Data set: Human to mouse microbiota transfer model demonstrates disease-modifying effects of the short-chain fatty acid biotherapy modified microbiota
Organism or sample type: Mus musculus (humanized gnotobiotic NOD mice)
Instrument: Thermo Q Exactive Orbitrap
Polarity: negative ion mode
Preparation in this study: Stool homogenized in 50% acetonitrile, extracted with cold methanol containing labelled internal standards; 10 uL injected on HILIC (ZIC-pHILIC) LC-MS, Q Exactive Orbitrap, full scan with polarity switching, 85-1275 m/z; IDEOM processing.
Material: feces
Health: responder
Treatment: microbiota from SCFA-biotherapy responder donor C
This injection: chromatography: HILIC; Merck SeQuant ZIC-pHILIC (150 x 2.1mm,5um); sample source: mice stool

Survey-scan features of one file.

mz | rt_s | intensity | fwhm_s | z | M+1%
225.0879 | 313 | 6.3e5 | 28 | - | -
334.1300 | 313 | 4.3e5 | 12 | - | -
272.1133 | 313 | 3.9e5 | 10 | - | -
281.0457 | 313 | 3.7e5 | 48 | - | -
262.1080 | 313 | 3.5e5 | 6 | - | -
304.6145 | 314 | 1.2e6 | 29 | - | -
114.0685 | 314 | 9.7e5 | 17 | - | -
364.1417 | 314 | 5.5e5 | 8 | - | -
215.1288 | 314 | 5.5e5 | 42 | - | -
114.9361 | 314 | 4.9e5 | 37 | - | -
639.1552 | 314 | 4.5e5 | 12 | - | -
424.1770 | 314 | 4.2e5 | 6 | - | -
249.0425 | 314 | 3.9e5 | 15 | - | -
316.0841 | 314 | 3.8e5 | 12 | - | -
281.1021 | 314 | 3.8e5 | 18 | - | -
87.0086 | 314 | 3.7e5 | 29 | - | -
206.0819 | 314 | 3.7e5 | 6 | - | -
197.1181 | 314 | 3.3e5 | 14 | - | -
225.1606 | 314 | 3.0e5 | 6 | - | -
223.0980 | 314 | 2.6e5 | 7 | - | -
256.0648 | 314 | 1.1e6 | 31 | - | -
269.1025 | 314 | 9.0e5 | 34 | - | -
266.1031 | 314 | 5.8e5 | 37 | - | -
376.1032 | 314 | 5.5e5 | 15 | - | -
605.4044 | 314 | 5.4e5 | 61 | - | -
313.0923 | 314 | 4.8e5 | 7 | - | -
387.1775 | 314 | 4.6e5 | 12 | - | -
302.1721 | 314 | 4.6e5 | 22 | - | -
254.0664 | 314 | 4.6e5 | 31 | - | -
265.1196 | 314 | 3.8e5 | 16 | - | -
127.0763 | 314 | 3.4e5 | 9 | - | -
333.1910 | 314 | 3.1e5 | 29 | - | -
231.0509 | 314 | 3.0e5 | 14 | - | -
229.1444 | 315 | 3.0e6 | 18 | - | -
287.1502 | 315 | 1.5e6 | 32 | - | -
276.0543 | 315 | 3.8e5 | 9 | - | -
370.0948 | 315 | 3.2e5 | 5 | - | -
235.1701 | 315 | 2.9e5 | 15 | - | -
183.0490 | 316 | 3.8e5 | 14 | - | -
218.0468 | 316 | 3.5e5 | 30 | - | -
363.1449 | 316 | 3.4e5 | 9 | - | -
315.0987 | 317 | 6.3e5 | 25 | - | -
247.1549 | 317 | 4.2e5 | 31 | - | -
380.1344 | 317 | 3.7e5 | 34 | - | -
305.0674 | 317 | 3.4e5 | 27 | - | -
335.0773 | 317 | 3.3e5 | 56 | - | -
340.1393 | 317 | 3.1e5 | 13 | - | -
178.0508 | 317 | 2.6e5 | 5 | - | -
315.1438 | 318 | 6.2e5 | 20 | - | -
195.0663 | 318 | 4.7e5 | 70 | - | -
338.1241 | 318 | 4.5e5 | 7 | - | -
290.1159 | 318 | 4.4e5 | 8 | - | -
451.3420 | 318 | 3.4e5 | 5 | - | -
455.3523 | 318 | 3.0e5 | 34 | - | -
475.3704 | 319 | 8.1e5 | 52 | - | -
267.1233 | 319 | 4.1e5 | 35 | - | -
124.0402 | 319 | 3.6e5 | 83 | - | -
323.1618 | 319 | 3.1e5 | 10 | - | -
281.1146 | 319 | 3.0e5 | 12 | - | -
619.4206 | 320 | 7.1e5 | 60 | - | -
359.1239 | 320 | 3.4e5 | 36 | - | -
380.0988 | 320 | 3.2e5 | 31 | - | -
392.1351 | 320 | 3.0e5 | 9 | - | -
229.1081 | 320 | 2.9e5 | 19 | - | -
112.9773 | 320 | 2.8e5 | 5 | - | -
394.1136 | 320 | 2.7e5 | 16 | - | -
228.1323 | 321 | 1.6e6 | 68 | - | -
286.0930 | 321 | 5.9e5 | 26 | - | -
223.1085 | 321 | 4.6e5 | 83 | - | -
315.0514 | 321 | 3.6e5 | 55 | - | -
557.3280 | 321 | 3.5e5 | 32 | - | -
273.0641 | 321 | 3.0e5 | 17 | - | -
183.1024 | 322 | 3.6e5 | 14 | - | -
164.0351 | 322 | 3.6e5 | 10 | - | -
240.0598 | 322 | 3.4e5 | 27 | - | -
228.2047 | 322 | 3.4e5 | 8 | - | -
580.3244 | 322 | 3.2e5 | 23 | - | -
153.0556 | 322 | 3.1e5 | 9 | - | -
298.0927 | 322 | 2.6e5 | 20 | - | -
94.9804 | 323 | 1.7e6 | 103 | - | -
125.8996 | 323 | 6.8e5 | 42 | - | -
299.1274 | 323 | 4.7e5 | 26 | - | -
163.0400 | 323 | 4.5e5 | 13 | - | -
284.2677 | 323 | 4.1e5 | 23 | - | -
313.0923 | 323 | 4.0e5 | 15 | - | -
235.1082 | 323 | 2.6e5 | 8 | - | -
242.0904 | 324 | 1.0e6 | 60 | - | -
305.6263 | 324 | 4.1e5 | 13 | - | -
90.9711 | 324 | 3.0e5 | 16 | - | -
302.0703 | 324 | 2.7e5 | 7 | - | -
213.1858 | 326 | 3.4e5 | 24 | - | -
451.3423 | 326 | 2.8e5 | 6 | - | -
123.9019 | 327 | 1.1e6 | 48 | - | -
169.0981 | 327 | 4.0e5 | 31 | - | -
283.0616 | 327 | 2.7e5 | 5 | - | -
268.0330 | 328 | 2.7e5 | 7 | - | -
257.1487 | 329 | 3.0e5 | 10 | - | -
161.0453 | 329 | 2.9e5 | 30 | - | -
620.4230 | 330 | 3.0e5 | 15 | - | -
225.1607 | 330 | 2.8e5 | 15 | - | -
313.1081 | 331 | 1.2e6 | 61 | - | -
466.2933 | 331 | 3.0e5 | 10 | - | -
581.2781 | 331 | 2.9e5 | 10 | - | -
206.0458 | 331 | 2.9e5 | 17 | - | -
150.0558 | 331 | 2.7e5 | 16 | - | -
141.0555 | 331 | 2.7e5 | 12 | - | -
288.1553 | 332 | 2.9e5 | 8 | - | -
239.0925 | 332 | 2.7e5 | 33 | - | -
143.1076 | 333 | 4.0e5 | 22 | - | -
326.1239 | 333 | 3.2e5 | 8 | - | -
315.1582 | 333 | 2.7e5 | 17 | - | -
295.2276 | 334 | 2.9e5 | 24 | - | -
279.1227 | 334 | 2.9e5 | 14 | - | -
637.3075 | 334 | 2.9e5 | 18 | - | -
582.3395 | 334 | 3.7e5 | 27 | - | -
228.2048 | 334 | 2.9e5 | 14 | - | -
347.1353 | 334 | 2.9e5 | 10 | - | -
310.1288 | 334 | 2.8e5 | 6 | - | -
425.2498 | 334 | 2.7e5 | 22 | - | -
275.0773 | 334 | 2.6e5 | 9 | - | -
168.0665 | 334 | 2.6e5 | 10 | - | -
267.0993 | 335 | 2.6e5 | 5 | - | -
211.1337 | 335 | 2.5e5 | 9 | - | -
235.1701 | 335 | 2.5e5 | 11 | - | -
324.0806 | 336 | 3.8e5 | 22 | - | -
259.1561 | 336 | 3.2e5 | 13 | - | -
541.2583 | 336 | 3.0e5 | 17 | - | -
440.2684 | 337 | 3.3e5 | 10 | - | -
273.1343 | 337 | 3.1e5 | 7 | - | -
187.0973 | 337 | 2.9e5 | 8 | - | -
333.1470 | 337 | 2.8e5 | 10 | - | -
394.1136 | 337 | 2.5e5 | 7 | - | -
279.0995 | 337 | 2.4e5 | 9 | - | -
355.1511 | 338 | 3.1e5 | 19 | - | -
331.1519 | 338 | 2.6e5 | 6 | - | -
463.3049 | 338 | 2.5e5 | 14 | - | -
183.1025 | 339 | 3.5e5 | 17 | - | -
363.1287 | 340 | 3.1e5 | 16 | - | -
245.5647 | 340 | 2.8e5 | 9 | - | -
90.9712 | 340 | 2.7e5 | 9 | - | -
435.3472 | 340 | 2.7e5 | 15 | - | -
391.1747 | 340 | 2.5e5 | 8 | - | -
569.3027 | 340 | 2.5e5 | 10 | - | -
166.0544 | 341 | 1.1e6 | 143 | - | -
259.1185 | 341 | 3.4e5 | 39 | - | -
229.1080 | 341 | 2.8e5 | 16 | - | -
410.2295 | 342 | 3.7e5 | 15 | - | -
323.1615 | 342 | 2.9e5 | 17 | - | -
451.3422 | 343 | 3.2e5 | 25 | - | -
365.0866 | 343 | 2.7e5 | 8 | - | -
229.1553 | 343 | 2.6e5 | 13 | - | -
202.1081 | 343 | 2.5e5 | 8 | - | -
283.1199 | 344 | 3.2e5 | 5 | - | -
255.0177 | 344 | 3.0e5 | 33 | - | -
263.0710 | 344 | 2.6e5 | 8 | - | -
301.1641 | 344 | 2.5e5 | 16 | - | -
491.3661 | 345 | 4.9e5 | 60 | - | -
284.6480 | 345 | 3.7e5 | 15 | - | -
287.0930 | 346 | 3.4e5 | 15 | - | -
247.0823 | 346 | 3.1e5 | 15 | - | -
364.1860 | 346 | 2.6e5 | 9 | - | -
363.2171 | 346 | 2.4e5 | 10 | - | -
257.1480 | 347 | 4.5e5 | 21 | - | -
304.1175 | 347 | 4.2e5 | 35 | - | -
166.9573 | 347 | 3.0e5 | 13 | - | -
285.1340 | 347 | 2.5e5 | 5 | - | -
314.1090 | 348 | 2.6e5 | 23 | - | -
406.2674 | 349 | 3.7e5 | 32 | - | -
287.0228 | 349 | 3.3e5 | 19 | - | -
301.1440 | 350 | 1.4e6 | 28 | - | -
243.1712 | 350 | 3.8e5 | 27 | - | -
491.2613 | 350 | 2.9e5 | 5 | - | -
265.1194 | 350 | 2.7e5 | 23 | - | -
272.0926 | 351 | 6.5e5 | 17 | - | -
347.1349 | 351 | 2.8e5 | 5 | - | -
243.1238 | 352 | 1.1e6 | 51 | - | -
385.0922 | 352 | 4.4e5 | 7 | - | -
197.0819 | 352 | 3.2e5 | 7 | - | -
373.1615 | 352 | 3.0e5 | 8 | - | -
221.0277 | 353 | 4.9e5 | 31 | - | -
295.6089 | 354 | 1.3e6 | 16 | - | -
319.1322 | 354 | 5.2e5 | 9 | - | -
315.1573 | 354 | 3.2e5 | 8 | - | -
315.0983 | 355 | 1.2e6 | 16 | 1 | 30
216.0334 | 355 | 4.8e5 | 16 | - | -
199.0976 | 355 | 3.6e5 | 25 | - | -
121.0581 | 355 | 3.4e5 | 34 | - | -
303.0724 | 355 | 3.3e5 | 22 | - | -
314.0676 | 355 | 3.3e5 | 19 | - | -
108.0454 | 355 | 3.2e5 | 5 | - | -
237.1131 | 355 | 2.9e5 | 12 | - | -
129.0556 | 355 | 2.3e6 | 13 | - | -
293.0665 | 355 | 1.5e6 | 19 | - | -
257.0666 | 355 | 1.2e6 | 20 | - | -
115.0762 | 355 | 1.1e6 | 12 | - | -
259.1565 | 355 | 4.2e5 | 8 | - | -
330.2030 | 355 | 3.9e5 | 6 | - | -
355.1020 | 355 | 3.5e5 | 34 | - | -
206.0458 | 355 | 3.5e5 | 19 | - | -
211.0719 | 355 | 3.0e5 | 25 | - | -
